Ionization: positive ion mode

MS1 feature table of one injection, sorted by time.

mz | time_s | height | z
211.965 | 104 | 1.0e2 | -
326.968 | 104 | 7.3e1 | -
228.968 | 104 | 8.9e1 | -
228.009 | 104 | 3.6e1 | -
256.131 | 104 | 3.5e1 | -
139.052 | 105 | 3.3e1 | -
121.040 | 106 | 7.5e1 | -
139.048 | 106 | 3.6e1 | -
145.935 | 107 | 3.5e1 | -
270.098 | 108 | 7.2e1 | -
124.040 | 108 | 4.2e1 | -
102.014 | 109 | 2.9e1 | -
424.081 | 112 | 4.9e1 | -
312.133 | 113 | 8.2e1 | -
485.114 | 113 | 7.8e1 | -
486.115 | 113 | 5.6e1 | -
346.047 | 113 | 3.6e1 | -
243.045 | 113 | 2.9e1 | -
130.052 | 113 | 1.1e2 | -
298.569 | 113 | 7.5e1 | -
275.565 | 113 | 7.1e1 | -
667.082 | 113 | 4.3e1 | 1
361.006 | 113 | 4.0e1 | -
101.022 | 113 | 3.2e1 | -
165.055 | 114 | 1.0e2 | -
538.127 | 114 | 9.1e1 | -
298.565 | 114 | 6.1e1 | -
136.077 | 114 | 5.6e1 | -
409.092 | 114 | 4.9e1 | -
243.048 | 114 | 3.6e1 | -
166.073 | 115 | 6.1e1 | -
170.044 | 115 | 3.0e1 | -
102.013 | 117 | 2.9e1 | -
306.146 | 119 | 3.6e1 | -
164.076 | 123 | 8.0e1 | -
116.071 | 123 | 6.5e1 | -
130.009 | 123 | 3.7e1 | -
102.015 | 124 | 3.2e1 | -
186.960 | 125 | 5.6e1 | -
130.011 | 125 | 3.2e1 | -
140.036 | 126 | 3.4e1 | -
182.975 | 127 | 3.0e1 | -
111.022 | 128 | 3.4e1 | -
145.933 | 128 | 3.2e1 | -
130.968 | 130 | 7.5e1 | -
130.007 | 131 | 3.4e1 | -
145.930 | 133 | 2.8e1 | -
319.052 | 134 | 4.4e1 | -
318.051 | 135 | 5.1e1 | -
347.014 | 135 | 8.2e1 | -
348.022 | 135 | 5.8e1 | -
229.105 | 135 | 5.1e1 | -
427.979 | 136 | 7.1e1 | -
692.108 | 136 | 3.2e1 | -
282.155 | 136 | 5.7e1 | -
307.080 | 136 | 3.2e1 | -
111.023 | 138 | 3.1e1 | -
128.953 | 140 | 7.1e1 | -
403.122 | 142 | 8.1e1 | -
146.059 | 142 | 7.0e1 | -
180.068 | 145 | 6.8e1 | -
130.009 | 145 | 4.3e1 | -
508.151 | 145 | 5.9e1 | -
192.067 | 146 | 7.7e1 | -
396.023 | 146 | 3.5e1 | -
365.090 | 146 | 2.8e1 | -
186.958 | 148 | 6.3e1 | -
247.131 | 149 | 3.3e1 | -
508.156 | 151 | 3.6e1 | -
127.041 | 152 | 7.0e1 | -
381.002 | 153 | 7.1e1 | -
460.962 | 153 | 3.4e1 | -
118.033 | 153 | 4.9e1 | -
148.027 | 153 | 3.5e1 | -
121.085 | 154 | 8.0e1 | -
485.211 | 154 | 5.4e1 | -
131.051 | 154 | 4.7e1 | -
158.083 | 158 | 5.7e1 | -
186.957 | 159 | 5.6e1 | -
369.997 | 159 | 3.7e1 | -
195.126 | 160 | 3.8e1 | -
162.056 | 161 | 2.8e1 | -
102.014 | 164 | 3.6e1 | -
282.979 | 165 | 6.1e1 | -
228.051 | 165 | 2.9e1 | -
186.960 | 167 | 6.4e1 | -
238.097 | 170 | 7.4e1 | -
188.113 | 170 | 6.2e1 | -
534.026 | 170 | 4.1e1 | -
130.968 | 170 | 8.6e1 | -
453.060 | 170 | 2.9e1 | -
355.111 | 172 | 7.7e1 | -
128.953 | 174 | 8.0e1 | -
192.143 | 174 | 7.2e1 | -
192.140 | 175 | 7.4e1 | -
128.951 | 177 | 6.8e1 | -
244.975 | 180 | 3.2e1 | -
239.147 | 182 | 5.7e1 | -
369.116 | 183 | 2.9e1 | -
102.014 | 184 | 4.7e1 | -
154.990 | 186 | 3.0e1 | -
111.019 | 186 | 4.2e1 | -
111.021 | 187 | 4.6e1 | -
334.037 | 189 | 8.2e1 | 1
117.092 | 189 | 3.4e1 | -
182.977 | 191 | 2.8e1 | -
339.988 | 192 | 7.5e1 | -
626.058 | 192 | 7.0e1 | -
137.026 | 192 | 3.7e1 | -
413.140 | 193 | 4.3e1 | -
333.150 | 199 | 3.7e1 | -
283.174 | 200 | 4.6e1 | -
438.123 | 200 | 4.4e1 | -
185.123 | 201 | 6.2e1 | -
550.045 | 201 | 5.9e1 | -
234.100 | 201 | 5.2e1 | -
1041.164 | 201 | 5.1e1 | -
452.117 | 201 | 3.3e1 | -
996.098 | 201 | 3.1e1 | -
131.071 | 201 | 3.7e1 | -
498.176 | 202 | 9.6e1 | -
393.076 | 202 | 7.8e1 | -
504.991 | 202 | 6.3e1 | -
367.096 | 202 | 4.0e1 | -
354.007 | 205 | 8.0e1 | -
440.039 | 206 | 1.1e2 | -
404.161 | 206 | 6.5e1 | -
441.048 | 206 | 4.6e1 | -
325.046 | 206 | 4.3e1 | -
102.016 | 210 | 5.0e1 | -
307.176 | 212 | 7.1e1 | -
154.991 | 212 | 3.2e1 | -
207.067 | 212 | 4.7e1 | -
757.223 | 213 | 9.2e1 | -
758.242 | 214 | 3.0e1 | -
130.007 | 215 | 6.0e1 | -
280.146 | 215 | 3.8e1 | -
102.013 | 215 | 4.2e1 | -
110.019 | 215 | 3.1e1 | -
278.171 | 217 | 1.0e2 | -
111.020 | 219 | 5.0e1 | -
154.991 | 219 | 3.1e1 | -
386.128 | 222 | 3.5e1 | -
440.149 | 224 | 9.5e1 | 1
649.090 | 224 | 4.0e1 | 1
794.136 | 224 | 3.0e1 | -
835.173 | 224 | 2.8e1 | -
422.138 | 225 | 6.1e1 | -
405.216 | 225 | 4.7e1 | -
364.124 | 225 | 5.2e1 | -
370.128 | 226 | 3.2e1 | -
1137.294 | 226 | 2.8e1 | 1
141.962 | 226 | 7.1e1 | -
398.187 | 229 | 6.8e1 | -
388.251 | 229 | 5.8e1 | -
307.176 | 230 | 1.1e2 | -
418.173 | 230 | 9.0e1 | -
378.028 | 230 | 8.7e1 | -
414.084 | 230 | 8.5e1 | 2
207.420 | 230 | 8.2e1 | -
667.125 | 230 | 8.2e1 | -
599.160 | 230 | 6.9e1 | -
432.187 | 230 | 5.4e1 | -
406.099 | 230 | 3.2e1 | -
174.970 | 230 | 6.1e1 | -
233.089 | 230 | 3.2e1 | -
921.133 | 231 | 4.3e1 | -
382.099 | 232 | 6.5e1 | -
308.113 | 232 | 5.1e1 | -
878.207 | 232 | 4.2e1 | -
403.123 | 232 | 4.2e1 | -
783.229 | 232 | 3.4e1 | -
452.034 | 233 | 1.1e2 | 1
319.149 | 233 | 7.6e1 | -
558.192 | 233 | 5.9e1 | -
398.117 | 233 | 5.6e1 | -
1010.079 | 233 | 5.1e1 | -
177.079 | 233 | 4.1e1 | -
381.111 | 233 | 3.4e1 | -
355.179 | 235 | 7.5e1 | -
102.013 | 236 | 4.2e1 | -
143.040 | 236 | 3.1e1 | -
154.994 | 236 | 2.9e1 | -
373.120 | 237 | 3.6e1 | -
411.090 | 238 | 1.1e2 | -
208.071 | 238 | 1.1e2 | -
425.085 | 238 | 1.0e2 | -
386.123 | 238 | 9.8e1 | -
224.069 | 238 | 9.2e1 | -
369.121 | 238 | 6.3e1 | -
635.154 | 238 | 5.2e1 | -
664.116 | 238 | 4.4e1 | -
338.016 | 238 | 3.8e1 | -
797.226 | 238 | 3.7e1 | -
175.042 | 238 | 3.5e1 | -
409.113 | 239 | 1.0e2 | -
418.169 | 239 | 1.0e2 | -
700.289 | 239 | 5.1e1 | -
341.139 | 239 | 6.6e1 | -
1257.374 | 240 | 3.9e1 | -
182.980 | 240 | 2.9e1 | -
191.036 | 241 | 4.6e1 | -
208.138 | 241 | 3.1e1 | -
186.959 | 243 | 6.9e1 | -
154.992 | 245 | 4.2e1 | -
757.220 | 246 | 4.4e1 | -
111.982 | 246 | 2.8e1 | -
519.197 | 247 | 3.5e1 | -
207.068 | 249 | 6.4e1 | -
354.119 | 250 | 4.5e1 | -
111.986 | 251 | 3.0e1 | -
325.056 | 252 | 4.5e1 | -
193.051 | 252 | 6.3e1 | -
476.310 | 253 | 6.5e1 | -
648.078 | 255 | 5.8e1 | -
231.053 | 256 | 1.1e2 | -
377.049 | 256 | 7.7e1 | -
699.178 | 256 | 7.6e1 | -
376.045 | 256 | 7.0e1 | -
345.115 | 256 | 4.9e1 | -
700.193 | 256 | 3.0e1 | -
109.029 | 256 | 2.8e1 | -
127.039 | 257 | 9.1e1 | -
417.072 | 257 | 7.9e1 | -
669.218 | 257 | 3.8e1 | -
154.989 | 258 | 4.1e1 | -
519.198 | 259 | 3.7e1 | -
170.120 | 261 | 3.6e1 | -
808.164 | 261 | 3.4e1 | -
772.269 | 262 | 6.8e1 | -
520.331 | 263 | 3.6e1 | 1
111.985 | 263 | 3.5e1 | -
443.303 | 264 | 4.9e1 | -
102.015 | 264 | 4.6e1 | -
130.009 | 265 | 6.1e1 | -
772.289 | 265 | 2.9e1 | -
536.003 | 267 | 9.0e1 | 1
455.041 | 267 | 8.9e1 | 1
426.088 | 267 | 3.4e1 | -
240.072 | 267 | 1.1e2 | -
118.034 | 267 | 9.4e1 | -
452.039 | 268 | 4.3e1 | -
205.044 | 268 | 3.9e1 | -
815.345 | 268 | 3.3e1 | -
130.066 | 268 | 6.5e1 | -
421.018 | 268 | 6.0e1 | -
412.218 | 268 | 4.5e1 | -
111.985 | 269 | 2.7e1 | -
225.149 | 272 | 7.8e1 | -
440.116 | 273 | 9.2e1 | -
189.129 | 273 | 3.5e1 | -
441.120 | 273 | 4.8e1 | -
165.129 | 273 | 4.4e1 | -
208.142 | 273 | 3.9e1 | -
575.184 | 274 | 5.3e1 | -
632.084 | 276 | 3.3e1 | -
172.135 | 277 | 3.2e1 | -
154.991 | 280 | 3.9e1 | -
111.984 | 280 | 3.3e1 | -
503.195 | 280 | 6.4e1 | -
219.102 | 281 | 6.4e1 | -
540.246 | 281 | 3.4e1 | -
783.317 | 282 | 3.6e1 | -
512.211 | 283 | 3.1e1 | -
110.019 | 284 | 3.7e1 | -
112.018 | 284 | 3.1e1 | -
102.012 | 287 | 4.4e1 | -
355.115 | 288 | 3.5e1 | -
575.181 | 288 | 3.4e1 | -
130.968 | 291 | 1.0e2 | -
186.959 | 291 | 7.9e1 | -
102.015 | 291 | 4.8e1 | -
112.015 | 291 | 2.9e1 | -
366.035 | 292 | 3.7e1 | -
335.060 | 292 | 2.8e1 | -
1071.172 | 293 | 2.8e1 | -
379.046 | 293 | 1.0e2 | -
1038.287 | 293 | 8.5e1 | 1
413.021 | 293 | 8.0e1 | -
357.078 | 293 | 4.1e1 | -
1143.216 | 293 | 4.0e1 | -
776.095 | 293 | 3.3e1 | -
513.092 | 294 | 1.1e2 | -
1414.260 | 294 | 1.1e2 | -
1073.177 | 294 | 9.9e1 | -
1059.151 | 294 | 9.8e1 | -
369.098 | 294 | 7.1e1 | -
1019.240 | 294 | 7.0e1 | -
988.217 | 294 | 6.9e1 | -
359.113 | 294 | 6.6e1 | -
665.134 | 294 | 6.2e1 | -
696.166 | 294 | 5.1e1 | -
1070.193 | 294 | 4.6e1 | -
1072.172 | 294 | 4.1e1 | -
1089.160 | 294 | 3.7e1 | -
1383.316 | 294 | 3.6e1 | -
437.038 | 294 | 3.5e1 | -
1058.133 | 294 | 3.3e1 | -
559.100 | 294 | 3.1e1 | -
740.086 | 294 | 3.0e1 | 1
545.131 | 294 | 9.1e1 | -
619.080 | 294 | 8.5e1 | -
351.017 | 294 | 7.5e1 | -
503.123 | 294 | 7.0e1 | -
327.070 | 294 | 6.9e1 | -
738.105 | 294 | 6.3e1 | -
665.141 | 294 | 6.0e1 | -
733.094 | 294 | 5.9e1 | -
601.067 | 294 | 5.6e1 | 1
663.121 | 294 | 5.5e1 | -
1061.168 | 294 | 5.3e1 | -
1400.256 | 294 | 4.1e1 | -
664.128 | 294 | 3.8e1 | -
1043.206 | 294 | 3.6e1 | -
356.073 | 294 | 3.4e1 | -
575.172 | 294 | 2.9e1 | -
412.013 | 295 | 6.9e1 | -
147.047 | 295 | 4.2e1 | -
438.029 | 295 | 3.0e1 | -
813.163 | 295 | 8.1e1 | -
229.978 | 295 | 7.7e1 | -
514.114 | 295 | 3.2e1 | -
441.140 | 296 | 1.1e2 | -
251.188 | 296 | 5.0e1 | -
379.045 | 298 | 1.1e2 | -
732.083 | 298 | 3.6e1 | -
372.133 | 298 | 7.7e1 | -
529.033 | 298 | 5.9e1 | -
1128.110 | 298 | 5.2e1 | -
355.073 | 298 | 5.0e1 | -
633.113 | 298 | 3.4e1 | -
707.140 | 298 | 3.0e1 | -
305.033 | 298 | 2.9e1 | -
394.001 | 299 | 8.6e1 | -
699.205 | 299 | 6.4e1 | -
326.064 | 299 | 5.6e1 | -
229.974 | 299 | 5.1e1 | -
732.098 | 299 | 3.4e1 | -
373.142 | 300 | 4.8e1 | -
182.193 | 304 | 8.1e1 | -
191.037 | 305 | 4.2e1 | -
335.066 | 307 | 3.3e1 | -
182.082 | 309 | 3.2e1 | -
143.041 | 310 | 3.0e1 | -
154.993 | 312 | 3.9e1 | -
222.100 | 313 | 6.2e1 | -
981.363 | 313 | 3.2e1 | 1
169.980 | 313 | 2.9e1 | -
238.097 | 313 | 3.5e1 | -
437.065 | 313 | 3.2e1 | -
188.113 | 313 | 3.0e1 | -
647.128 | 315 | 5.5e1 | -
149.049 | 316 | 3.4e1 | -
154.992 | 317 | 3.9e1 | -
111.985 | 318 | 4.2e1 | -
647.136 | 318 | 4.1e1 | -
102.015 | 321 | 5.8e1 | -
839.344 | 321 | 5.3e1 | -
111.986 | 322 | 3.8e1 | -
692.112 | 325 | 4.6e1 | -
207.068 | 326 | 1.1e2 | 1
465.097 | 326 | 7.9e1 | -
593.182 | 326 | 7.2e1 | 1
687.128 | 326 | 2.9e1 | -
615.176 | 327 | 4.2e1 | -
647.126 | 328 | 3.8e1 | -
610.219 | 331 | 6.8e1 | 1
576.187 | 331 | 5.8e1 | -
154.990 | 335 | 4.9e1 | -
111.983 | 335 | 4.0e1 | -
576.187 | 342 | 6.0e1 | 1
202.127 | 342 | 5.2e1 | -
207.065 | 343 | 4.6e1 | -
207.161 | 343 | 4.3e1 | -
592.183 | 343 | 5.5e1 | 1
207.068 | 345 | 4.4e1 | -
182.980 | 345 | 3.4e1 | -
159.968 | 345 | 3.1e1 | -
457.216 | 345 | 2.8e1 | -
309.229 | 346 | 5.0e1 | -
809.330 | 347 | 4.2e1 | 1
111.986 | 347 | 3.2e1 | -
111.983 | 348 | 3.9e1 | -
110.019 | 354 | 4.1e1 | -
467.072 | 354 | 3.3e1 | -
252.112 | 354 | 9.8e1 | -
138.130 | 354 | 7.9e1 | 1
534.045 | 354 | 6.6e1 | -
218.108 | 354 | 6.4e1 | -
111.986 | 354 | 3.6e1 | -
400.167 | 354 | 3.5e1 | -
182.978 | 354 | 2.9e1 | -
202.127 | 355 | 1.1e2 | 1
422.128 | 355 | 6.9e1 | -
102.018 | 355 | 4.8e1 | -
516.074 | 355 | 3.4e1 | -
837.358 | 355 | 8.3e1 | 1
414.164 | 356 | 9.3e1 | -
875.283 | 356 | 2.8e1 | -
399.175 | 356 | 5.5e1 | -
